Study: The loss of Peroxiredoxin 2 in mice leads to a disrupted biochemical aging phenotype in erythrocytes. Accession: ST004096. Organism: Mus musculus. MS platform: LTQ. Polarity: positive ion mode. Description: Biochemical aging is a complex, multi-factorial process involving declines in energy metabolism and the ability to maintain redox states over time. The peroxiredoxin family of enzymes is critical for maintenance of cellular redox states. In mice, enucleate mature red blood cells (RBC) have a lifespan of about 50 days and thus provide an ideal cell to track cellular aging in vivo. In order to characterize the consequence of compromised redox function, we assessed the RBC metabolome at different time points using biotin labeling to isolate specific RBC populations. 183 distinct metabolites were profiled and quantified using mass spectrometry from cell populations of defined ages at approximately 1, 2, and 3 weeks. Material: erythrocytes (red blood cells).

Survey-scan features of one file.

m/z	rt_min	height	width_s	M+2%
415.6	1.35	9.4e3	2	-
667.1	1.35	9.3e3	1	-
392.0	1.35	9.0e3	2	-
423.4	1.35	7.9e3	2	-
626.0	1.35	7.5e3	2	-
299.1	1.35	7.2e3	6	-
448.9	1.35	7.0e3	4	-
367.0	1.35	6.8e3	2	-
326.2	1.35	6.8e3	3	-
734.7	1.35	4.6e4	1	-
400.0	1.35	2.4e4	2	-
428.2	1.35	2.1e4	2	-
401.2	1.35	1.4e4	2	-
550.9	1.35	1.4e4	2	-
665.9	1.35	1.2e4	3	-
319.2	1.35	8.6e3	3	-
481.2	1.35	6.3e3	3	-
359.3	1.36	3.1e4	2	-
316.2	1.36	1.4e4	2	-
717.2	1.36	7.9e3	1	-
636.2	1.36	6.8e3	4	-
105.1	1.37	2.4e4	12	-
200.1	1.37	2.1e4	30	-
336.6	1.37	1.4e4	6	24
244.1	1.37	1.1e4	9	-
129.1	1.38	2.3e4	9	-
685.1	1.38	1.8e4	1	-
343.3	1.38	1.3e4	2	-
142.2	1.38	9.4e3	30	-
344.1	1.38	8.6e3	3	-
130.2	1.38	5.0e4	3	-
354.2	1.38	2.9e4	9	-
262.1	1.38	2.8e4	2	-
196.9	1.38	2.2e4	9	-
190.1	1.38	2.1e4	10	-
141.2	1.38	1.7e4	34	-
411.3	1.38	1.5e4	3	-
214.1	1.38	1.3e4	17	-
535.2	1.38	9.8e3	2	-
266.0	1.38	8.4e3	8	-
295.9	1.38	6.9e3	4	-
234.0	1.39	4.4e4	9	-
166.1	1.39	3.7e4	9	-
775.1	1.39	1.9e4	1	-
125.1	1.39	1.8e4	7	-
193.2	1.39	1.6e4	2	-
329.8	1.39	1.5e4	9	-
144.2	1.39	1.3e4	10	-
254.0	1.39	8.9e3	5	-
258.1	1.39	7.9e3	7	-
252.0	1.39	7.0e3	7	-
388.1	1.40	2.5e4	2	-
212.0	1.40	1.6e4	11	-
287.0	1.40	9.4e3	4	-
482.1	1.41	4.7e4	2	3
238.1	1.41	3.0e4	2	-
241.2	1.41	2.9e4	8	-
328.1	1.41	1.4e4	4	-
228.1	1.41	9.7e3	8	-
226.1	1.41	1.5e4	6	-
330.9	1.41	6.9e3	7	-
362.0	1.42	3.4e4	1	-
411.0	1.42	1.9e4	11	-
232.0	1.42	1.7e4	6	-
189.1	1.42	1.2e4	12	-
288.1	1.42	7.3e3	9	-
366.1	1.43	1.0e4	2	-
411.8	1.43	1.0e4	2	-
322.1	1.44	4.1e4	2	-
222.0	1.44	1.2e4	10	-
259.2	1.44	9.2e3	7	-
121.1	1.44	4.4e4	7	-
165.0	1.44	2.7e4	16	-
340.9	1.44	9.5e3	16	-
295.1	1.44	7.0e3	7	-
231.1	1.45	1.2e4	9	-
263.1	1.45	8.3e3	4	-
192.0	1.46	1.7e4	8	-
154.1	1.46	1.3e4	10	-
260.0	1.46	1.2e4	7	-
525.9	1.46	1.1e4	1	16
215.1	1.47	1.7e4	11	-
410.0	1.47	6.3e3	7	-
191.1	1.48	2.7e4	2	-
348.1	1.48	2.5e4	3	-
207.1	1.48	2.4e4	2	-
221.1	1.48	2.1e4	2	-
365.1	1.48	1.5e4	3	-
156.1	1.48	1.3e4	6	-
176.1	1.49	2.4e4	8	-
236.1	1.49	8.4e3	30	-
99.4	1.49	7.5e3	3	-
412.9	1.49	7.0e3	3	-
591.1	1.50	1.9e4	4	-
237.0	1.50	1.3e4	5	-
285.0	1.50	1.3e4	4	-
305.0	1.50	1.1e4	3	-
315.1	1.50	1.0e4	4	-
351.3	1.50	9.6e3	5	-
413.7	1.50	6.8e3	3	-
157.1	1.51	5.6e4	2	-
613.2	1.51	2.7e4	2	-
272.0	1.51	2.5e4	2	-
589.9	1.51	2.1e4	2	-
475.0	1.51	2.1e4	2	-
398.5	1.51	1.8e4	4	-
329.2	1.51	1.6e4	4	-
532.3	1.51	1.3e4	3	-
316.3	1.51	1.2e4	4	-
301.2	1.51	1.2e4	2	-
338.1	1.51	1.2e4	2	-
785.1	1.51	1.1e4	3	-
501.6	1.51	8.2e3	3	-
517.0	1.51	7.7e3	3	-
274.1	1.51	7.7e3	7	-
106.2	1.51	6.7e3	9	-
826.4	1.51	6.7e3	3	-
293.0	1.51	6.3e3	3	-
668.6	1.51	6.3e3	3	-
285.4	1.51	6.3e3	4	-
524.3	1.51	6.2e3	3	-
265.1	1.51	2.3e4	3	-
282.9	1.51	1.6e4	4	-
446.9	1.51	1.3e4	2	-
592.9	1.51	8.1e3	4	-
525.1	1.51	6.8e3	3	-
418.4	1.51	6.7e3	4	-
527.0	1.51	6.6e3	3	-
289.1	1.51	6.5e3	4	-
399.8	1.52	5.2e4	1	-
291.1	1.52	3.2e4	3	-
401.3	1.52	2.5e4	3	-
307.2	1.52	1.6e4	4	-
399.1	1.52	1.2e4	3	-
526.0	1.52	9.5e3	3	-
368.1	1.52	9.3e3	4	-
559.0	1.52	7.7e3	1	-
303.0	1.52	7.6e3	3	-
353.1	1.52	6.9e3	4	-
262.2	1.53	5.4e4	2	-
328.3	1.53	9.0e3	2	-
309.1	1.53	7.2e3	2	-
125.2	1.54	1.7e4	9	-
378.1	1.54	9.4e3	6	-
520.0	1.54	7.7e3	2	-
310.2	1.54	7.3e3	7	-
259.2	1.55	7.7e3	8	-
669.1	1.56	2.6e4	2	-
411.9	1.56	1.3e4	3	-
362.2	1.56	6.8e3	3	-
487.8	1.57	3.3e4	2	4
219.1	1.57	1.1e4	20	-
122.2	1.58	1.4e4	10	-
411.5	1.59	2.1e4	4	-
410.3	1.59	8.9e3	7	-
409.0	1.59	7.9e3	4	-
253.2	1.60	7.8e3	9	-
204.1	1.61	2.8e4	20	-
116.2	1.61	1.6e4	31	-
120.2	1.61	1.1e4	41	-
140.1	1.62	7.9e3	18	-
320.0	1.63	8.4e3	3	-
270.0	1.63	7.5e3	3	-
227.1	1.64	1.1e4	19	-
645.2	1.64	8.5e3	1	-
336.8	1.64	3.2e4	2	-
323.3	1.64	1.3e4	3	-
302.1	1.65	1.0e4	2	-
285.0	1.66	3.4e4	2	-
223.0	1.66	4.4e4	3	-
173.0	1.66	3.3e4	19	-
202.0	1.66	2.2e4	21	-
476.2	1.66	1.8e4	2	-
352.1	1.66	1.3e4	2	-
351.1	1.66	6.6e3	8	-
101.2	1.67	1.5e4	43	-
538.1	1.68	1.1e4	2	19
144.1	1.69	1.4e4	41	-
363.2	1.69	7.7e3	2	-
134.1	1.70	3.1e4	3	-
117.1	1.71	2.1e4	17	-
230.1	1.71	9.8e3	19	-
306.1	1.71	6.4e3	3	-
240.1	1.73	2.8e4	2	-
290.1	1.73	6.6e3	3	-
209.1	1.74	2.1e4	15	-
367.0	1.74	7.9e3	3	-
267.1	1.75	3.0e4	2	-
491.1	1.75	1.0e4	2	-
299.1	1.75	6.2e3	16	-
496.0	1.77	3.1e4	3	12
410.2	1.77	1.0e4	7	-
412.3	1.77	6.2e3	3	-
250.0	1.78	1.4e4	3	-
370.5	1.78	6.2e3	2	-
225.1	1.79	3.7e4	2	-
232.1	1.79	2.5e4	2	-
567.9	1.79	1.3e4	1	-
520.2	1.79	1.2e4	2	-
336.6	1.79	7.9e3	5	-
419.2	1.80	1.5e4	2	-
420.1	1.80	7.1e3	3	-
410.6	1.81	7.0e3	4	-
199.0	1.82	3.9e4	20	-
242.2	1.82	9.2e3	5	-
185.1	1.82	5.8e4	3	-
411.6	1.82	2.3e4	9	-
206.1	1.82	1.6e4	19	-
121.1	1.83	5.6e4	19	-
295.1	1.83	1.0e4	3	-
302.2	1.84	4.0e4	2	-
345.7	1.85	5.5e4	3	-
307.9	1.85	3.3e4	3	-
537.0	1.85	1.2e4	2	-
389.4	1.85	8.8e3	3	-
273.2	1.85	7.9e3	4	-
693.9	1.85	7.5e3	2	-
357.9	1.85	6.3e3	3	-
243.3	1.86	1.7e4	2	-
368.1	1.86	1.7e4	2	-
369.2	1.86	1.4e4	2	-
446.1	1.86	1.3e4	2	-
344.4	1.86	1.1e4	2	-
287.0	1.86	9.5e3	4	-
444.9	1.86	8.7e3	2	-
625.1	1.86	7.6e3	3	-
416.5	1.86	7.3e3	4	-
306.1	1.86	6.9e3	2	-
423.0	1.86	6.4e3	2	-
322.0	1.86	6.3e3	4	-
305.1	1.86	1.6e4	2	-
319.0	1.86	8.4e3	3	-
451.6	1.86	7.4e3	2	-
360.0	1.86	6.3e3	4	-
532.2	1.87	1.4e4	2	-
336.1	1.87	1.1e4	5	-
266.1	1.87	1.0e4	3	-
432.2	1.88	8.6e3	2	-
330.9	1.88	8.2e3	7	-
301.5	1.88	6.3e3	3	-
411.9	1.88	1.3e4	2	-
296.0	1.88	6.8e3	7	-
100.1	1.91	5.6e4	3	-
419.2	1.91	2.0e4	3	13
253.1	1.91	9.4e3	3	-
121.1	1.92	5.6e4	20	-
411.5	1.92	2.8e4	3	-
375.2	1.92	8.5e3	2	-
409.9	1.94	9.8e3	11	-
436.1	1.96	1.1e4	2	19
217.1	1.99	4.3e4	21	-
266.1	1.99	1.2e4	2	-
308.3	1.99	7.2e3	4	-
342.1	1.99	7.1e3	6	-
312.4	1.99	6.6e3	3	-
285.2	2.00	1.2e4	3	-
410.2	2.01	1.0e4	23	-
261.0	2.02	1.0e4	2	-
316.3	2.02	4.9e4	2	6
411.8	2.02	1.9e4	3	-
276.1	2.03	1.6e4	2	-
265.1	2.03	7.4e3	3	-
409.2	2.04	1.4e4	3	-
474.2	2.04	1.0e4	1	-
329.8	2.04	2.8e4	24	-
242.1	2.05	2.2e4	2	-
445.1	2.07	2.5e4	2	-
394.5	2.07	4.5e4	7	-
237.1	2.07	7.0e3	13	-
250.1	2.07	6.6e3	20	-
408.8	2.08	7.0e3	5	-
293.2	2.09	6.6e3	4	-
233.3	2.10	2.6e4	3	-
259.1	2.10	7.6e3	5	-
385.6	2.10	6.7e3	5	-
255.1	2.11	2.2e4	2	-
229.1	2.12	1.7e4	4	-
279.9	2.12	5.1e4	3	-
392.1	2.12	9.2e3	2	-
805.2	2.13	8.0e3	10	-
402.3	2.14	8.8e3	3	-
208.1	2.14	1.5e4	41	-
417.3	2.14	1.1e4	10	-
312.5	2.14	8.4e3	4	-
533.1	2.14	8.3e3	1	-
267.2	2.14	8.0e3	3	-
409.2	2.14	7.3e3	4	-
411.3	2.15	3.3e4	9	-
238.1	2.15	6.4e3	11	-
329.2	2.17	1.1e4	6	-
146.1	2.17	3.4e4	3	-
129.1	2.18	4.6e4	3	-
189.1	2.18	1.2e4	21	-
240.1	2.18	8.8e3	20	-
300.3	2.19	2.9e4	2	-
599.4	2.19	1.6e4	2	-
467.8	2.19	1.0e4	2	23
326.3	2.20	6.3e3	4	-
322.2	2.21	7.8e3	4	-
356.0	2.21	6.6e3	2	-
603.8	2.22	4.7e4	2	-
232.1	2.22	3.5e4	3	-
604.9	2.22	3.0e4	2	-
340.8	2.22	1.5e4	2	-
379.3	2.22	1.2e4	2	-
318.1	2.22	1.1e4	3	-
310.1	2.22	1.0e4	3	-
311.4	2.22	9.0e3	2	-
294.2	2.22	8.7e3	4	-
517.8	2.22	2.2e4	2	-
315.9	2.22	1.7e4	2	-
312.2	2.22	1.3e4	2	-
309.0	2.22	1.1e4	2	-
681.2	2.22	1.1e4	2	-
355.2	2.22	1.1e4	5	-
440.9	2.22	9.7e3	2	-
389.9	2.22	9.7e3	3	-
343.9	2.22	8.6e3	2	-
367.4	2.22	6.2e3	2	-
269.3	2.23	1.5e4	2	-
340.0	2.23	1.0e4	3	-
208.2	2.23	4.3e4	1	-
270.1	2.23	1.1e4	6	-
408.9	2.23	9.3e3	4	-
342.0	2.23	6.9e3	3	-
357.8	2.24	6.8e3	2	-
385.1	2.24	6.4e3	4	-
117.1	2.25	1.6e4	4	-
303.2	2.25	7.5e3	3	-
289.1	2.25	6.3e3	7	-
265.1	2.25	6.7e3	18	-
261.1	2.26	1.3e4	3	-
394.4	2.27	3.8e4	4	-
255.4	2.27	3.0e4	4	-
445.1	2.27	1.6e4	3	-
412.7	2.27	9.4e3	5	-
264.1	2.28	7.4e3	5	-
383.3	2.28	6.5e3	8	-
164.0	2.28	4.5e4	22	-
222.0	2.28	1.3e4	23	-
231.0	2.29	1.4e4	24	-
329.1	2.29	1.1e4	4	-
523.8	2.29	6.6e3	3	-
239.3	2.30	2.9e4	4	-
244.0	2.30	2.0e4	2	-
148.2	2.30	2.6e4	65	-
245.1	2.30	1.7e4	8	-
293.2	2.30	1.4e4	3	-
320.2	2.30	6.9e3	5	-
161.0	2.32	2.0e4	24	-
301.0	2.32	1.7e4	3	-
253.1	2.32	6.7e3	9	-
599.5	2.32	6.5e3	2	-
300.2	2.33	4.4e4	2	-
445.1	2.33	4.1e4	2	10
246.0	2.33	2.4e4	3	-
121.1	2.34	5.2e4	22	-
411.8	2.34	2.2e4	8	-
357.3	2.34	7.4e3	3	-
805.3	2.34	7.1e3	3	-
250.1	2.34	6.6e3	8	-
410.9	2.35	2.3e4	15	-
409.4	2.35	1.0e4	9	-
401.3	2.36	6.6e3	5	-
394.5	2.38	5.6e4	4	-
410.3	2.38	1.3e4	3	-
236.1	2.40	8.5e3	24	-
238.1	2.41	7.2e3	22	-
235.1	2.41	1.4e4	24	-
533.1	2.41	1.1e4	2	-
226.1	2.41	1.1e4	29	-
336.5	2.41	7.0e3	4	-
179.1	2.42	3.2e4	3	-
158.1	2.42	1.5e4	14	-
259.2	2.42	1.1e4	7	-
410.0	2.43	1.3e4	6	-
120.2	2.43	1.1e4	22	-
249.1	2.43	8.6e3	4	-
385.3	2.43	8.3e3	2	-
408.9	2.43	7.0e3	11	-
411.2	2.44	3.0e4	5	-
295.2	2.44	2.7e4	2	-
101.3	2.44	1.2e4	24	-
445.1	2.45	1.9e4	2	-
278.3	2.45	1.3e4	17	-
332.1	2.45	6.5e3	6	-
268.1	2.45	6.3e3	18	-
397.1	2.46	1.8e4	18	-
272.1	2.46	1.2e4	12	-
468.0	2.46	7.5e3	5	-
416.2	2.47	1.5e4	4	-
242.1	2.48	1.1e4	4	-
810.9	2.48	6.6e3	5	-
429.1	2.48	6.3e3	2	29
300.1	2.49	5.8e4	2	-
394.4	2.49	4.0e4	6	-
261.1	2.49	1.7e4	3	-
410.5	2.49	1.4e4	10	-
442.0	2.49	1.4e4	3	-
507.6	2.49	8.9e3	3	-
